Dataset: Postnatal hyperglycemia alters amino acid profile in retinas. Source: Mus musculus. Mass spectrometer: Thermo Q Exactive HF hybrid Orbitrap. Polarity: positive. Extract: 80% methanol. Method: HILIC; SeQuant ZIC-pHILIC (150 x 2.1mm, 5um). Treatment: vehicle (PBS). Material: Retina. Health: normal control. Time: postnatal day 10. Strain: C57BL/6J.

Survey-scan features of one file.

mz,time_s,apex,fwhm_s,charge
240.003,769,7.8e4,13,-
192.050,769,5.7e4,15,-
271.105,769,4.9e4,21,-
145.985,769,4.9e4,74,-
213.015,770,4.4e4,15,-
337.980,770,4.2e4,14,-
262.151,770,4.0e4,18,-
245.038,773,8.4e4,17,-
379.936,773,5.8e4,19,-
502.945,773,3.6e4,11,-
98.985,774,1.9e5,22,-
402.056,774,1.3e5,15,1
116.011,774,1.2e5,18,-
140.011,774,7.1e4,22,-
459.902,774,5.7e4,12,-
248.087,774,5.7e4,19,-
196.961,774,3.8e4,18,-
278.063,776,2.3e5,25,1
260.053,776,5.5e4,14,-
145.019,776,4.1e4,14,-
212.152,776,4.0e4,14,-
289.161,776,3.6e4,21,-
336.894,777,7.3e4,21,-
353.920,777,4.3e4,22,-
109.029,779,3.2e5,12,-
88.113,780,4.5e4,21,-
207.005,780,4.4e4,14,-
335.073,781,2.2e5,12,1
304.079,781,5.3e4,16,-
122.064,781,5.3e4,25,-
256.927,783,1.4e5,22,-
358.876,783,3.6e4,20,-
239.139,784,1.2e5,741,-
279.686,784,5.4e4,23,2
261.155,784,3.8e4,15,-
278.909,785,7.2e4,23,-
198.076,785,4.9e4,15,-
257.089,787,5.4e4,18,-
240.925,787,5.3e4,48,-
233.113,788,2.3e5,11,1
